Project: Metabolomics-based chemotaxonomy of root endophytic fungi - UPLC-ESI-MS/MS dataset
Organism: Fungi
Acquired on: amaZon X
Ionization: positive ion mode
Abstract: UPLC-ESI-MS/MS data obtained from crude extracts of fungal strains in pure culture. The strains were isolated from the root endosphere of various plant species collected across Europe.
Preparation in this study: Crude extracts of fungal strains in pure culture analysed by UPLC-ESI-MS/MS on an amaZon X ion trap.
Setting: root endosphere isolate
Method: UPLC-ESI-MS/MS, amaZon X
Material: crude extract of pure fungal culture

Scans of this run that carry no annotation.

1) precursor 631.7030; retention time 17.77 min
strong (>30%): 202.0217 305.0533 309.0234 321.2513 462.7314 465.5322 504.5708 520.1776 544.5845 546.4137 547.4826 564.4349 583.5034 584.5116 585.2741 587.3831 588.3032 611.3237 612.3121 613.3907 614.0651 624.3741

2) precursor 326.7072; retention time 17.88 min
strong (>30%): 186.1823
medium (5-30%): 187.2213 281.0637 284.8384
weak (<5%): 146.9281 208.0532

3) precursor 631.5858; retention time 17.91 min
strong (>30%): 361.1895 469.1352 482.5789 495.5534 549.4651 554.2406 556.9596 574.2412 580.5844 586.8668 588.9452 606.7457 607.1838 608.1908 608.5188 609.5848 610.4229 611.7037 613.6342 614.7545 616.0844 618.5852

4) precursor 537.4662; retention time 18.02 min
strong (>30%): 282.2428 299.1208 372.8164 386.8342 403.6780 441.0197 442.0412 472.1525 478.8435 487.0531 490.4614 494.8719 495.9066 496.5234 512.5778 515.5703 519.2351 519.9891 520.6293 529.8073 532.4154 535.4990

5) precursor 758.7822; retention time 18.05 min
strong (>30%): 298.9584 299.7573 414.9439 417.0684 429.0464 502.2647 502.9033 503.0816 523.4380 524.4005 710.4922 712.4924 738.6590 746.5024 747.2470 748.0547 749.3871
medium (5-30%): 601.7406 635.7228 714.1588 717.6163 735.9280

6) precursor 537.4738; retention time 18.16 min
strong (>30%): 207.2403 368.9732 388.0744 416.9280 438.2093 442.8892 470.7105 472.4286 477.2915 481.0962 488.0200 491.5005 497.0113 499.2093 500.1789 514.2432 515.4357 516.5583 518.0389 524.1843 525.1111 527.5237

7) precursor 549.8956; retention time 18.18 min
strong (>30%): 237.2032 508.1259 526.4940 533.1970
medium (5-30%): 221.1469 287.0707 306.0056 311.1158 374.1501 393.0910 419.2406 428.0907 501.5269 503.9141 505.9533 517.5258 525.5228 530.1083 531.0845 531.4661 542.5728 544.1785

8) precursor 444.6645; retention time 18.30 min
strong (>30%): 345.8560 365.4292 367.1161 398.8866 399.4082
medium (5-30%): 343.8826 344.8835 346.8890 363.0112 363.8203 364.2581 364.8397 365.0365 365.9414 366.7913 368.0479 368.6735 369.2959 396.9122 397.2414 397.8154 398.0616

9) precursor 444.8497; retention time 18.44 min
strong (>30%): 345.8604 365.9182 397.9239 398.8720 399.2286
medium (5-30%): 299.0221 338.2097 344.9594 346.8287 363.3540 363.8628 364.3630 364.7268 366.2661 366.9648 367.2747 369.7363 397.1358 398.4903 399.4833 399.9858 414.7559

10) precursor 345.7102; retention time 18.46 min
strong (>30%): 244.9021
medium (5-30%): 156.0048 170.8643 171.9648 173.0336 199.9187 217.9142 245.9727 264.8089 272.3034 282.1352 300.9129 317.0441 326.1468 328.1202 329.9435 343.1954
weak (<5%): 219.8667 281.7214 327.1944 337.3341

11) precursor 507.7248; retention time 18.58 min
strong (>30%): 411.3198 430.0594 431.9383 471.0488 471.5642 472.2507 488.3517 489.1603 493.1822
medium (5-30%): 319.2095 408.7714 429.0664 430.7552 432.2422 444.9620 447.3907 450.7245 459.1780 460.9075 462.7078 478.9774 490.1485

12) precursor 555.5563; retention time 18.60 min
strong (>30%): 361.8958 367.1152 399.6802 425.3026 455.0982 455.3520 456.1255 505.6079 508.7107 509.8021 511.0795 528.7396 530.0952 534.0199 537.0776 539.3441 544.4854 545.2931 545.8656 546.9907
medium (5-30%): 492.9706 494.6790

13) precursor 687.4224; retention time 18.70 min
strong (>30%): 379.2101 569.4307 606.3671 611.5812 628.5234 634.5532 635.1780 640.2455 641.5788 645.0232 650.2095 654.5499 657.0247 660.8080 661.2426 665.8044 670.8356 671.0417 674.2173 674.4818 675.7719 678.8632

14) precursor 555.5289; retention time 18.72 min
strong (>30%): 343.8382 345.7919 347.2070 362.8932 363.8005 451.7719 455.1546 484.2727 494.8854 495.6953 497.0186 509.7891 510.6698 527.0563 529.6443 531.2063 533.1101 533.4929 535.6782 542.1372 544.5538 552.6844

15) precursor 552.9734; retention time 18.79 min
strong (>30%): 361.8810 534.2725
medium (5-30%): 362.8082 413.3030 461.2406 489.9013 491.2118 492.8166 493.4900 494.8741 495.4414 496.5623 511.0533 522.7336 523.0233 523.4922 523.7534 536.3273 543.4297 543.7220 544.3973 549.1533

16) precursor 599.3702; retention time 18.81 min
strong (>30%): 439.0909 522.6472 525.5334 527.5121 537.0532 538.7656 550.5858 551.9260 552.2714 554.2556 576.2886 577.5911 579.8914 580.9677 582.0901 583.1992 584.2435 584.6797 586.3945 586.8992 588.2093 589.0221

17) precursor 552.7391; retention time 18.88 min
strong (>30%): 361.8629
medium (5-30%): 343.9100 362.8716 471.5701 472.6943 490.7462 491.2911 492.0336 492.5587 493.0670 494.1480 495.3091 504.9882 509.9908 522.2817 522.9037 523.1606 524.0614 524.5281 525.1100 534.2557 542.8041

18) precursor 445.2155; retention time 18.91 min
strong (>30%): 344.9556 345.8593 364.2953 364.8635 366.6624 369.1732 398.0866 398.6553 399.1108
medium (5-30%): 338.1194 346.9544 363.8363 365.2726 365.8166 366.1760 367.8057 368.4332 371.2281 379.8428 397.8744 398.8354 400.2425

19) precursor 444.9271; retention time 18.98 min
strong (>30%): 345.8523 398.0921 398.8578
medium (5-30%): 310.1227 344.9566 363.9574 364.3688 365.8482 366.4020 366.8871 367.2687 367.9501 369.8559 372.0547 397.2307 399.1676 399.4795 400.1289 421.5179 424.2223 426.1784 427.1995

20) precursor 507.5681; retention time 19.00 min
strong (>30%): 460.9387 465.7108 471.9408 489.2104 490.1718 491.1840
medium (5-30%): 361.7991 406.6777 427.6797 428.4734 428.9216 429.2165 429.8148 431.4297 433.8182 441.1764 448.7118 467.7263 470.7640 471.2344 479.3272 486.3113

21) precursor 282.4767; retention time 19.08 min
strong (>30%): 247.1955 265.1341
medium (5-30%): 121.1540 135.0806 137.1036 149.1206 177.0671 178.0989 181.0529 184.2094 189.0843 199.0843 241.8343 245.1162 263.9023 264.2118 264.7593 266.0310 266.2295 267.1653 270.0480 279.7093

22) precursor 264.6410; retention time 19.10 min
strong (>30%): 135.0843 217.1362 245.2361 247.2042
medium (5-30%): 108.9307 136.1152 143.1154 153.1151 165.0833 204.9593 222.0516 236.1466 245.8969

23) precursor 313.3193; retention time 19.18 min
strong (>30%): 109.0312 147.0217 203.1469 221.1659 238.2871 239.2819 255.1483 257.1902 270.3030 276.0532
medium (5-30%): 103.1155 111.0831 117.0529 130.9640 135.0529 219.2718 246.1460 278.1474 279.1156 285.7094 292.8032 296.9316

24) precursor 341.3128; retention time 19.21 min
strong (>30%): 103.1156 107.0223 109.1075 111.0333 113.1119 123.1508 135.0090 137.0569 149.0219 151.1491 192.9635 223.8969 228.0530 228.9284 236.0221 247.2569 249.1764 265.2509 285.1826 314.1414 321.0848 323.1794

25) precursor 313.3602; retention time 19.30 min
strong (>30%): 123.1071 135.1770 137.0532 163.0842 172.2095 199.0844 200.9904 202.2092 211.1159 231.0830 238.1782 239.0538 240.9904 257.0679 267.1155 281.2732 282.8667 293.9969 294.1498 295.1794 297.2965 310.8669

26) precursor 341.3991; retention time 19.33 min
strong (>30%): 109.0901 149.1470 285.2632 304.3212 322.0623 322.3996 328.0535 338.1780
medium (5-30%): 103.1343 111.0904 131.1350 141.0833 154.1467 157.9907 179.1463 242.8632 264.9279
weak (<5%): 151.0845 229.0175 324.1114
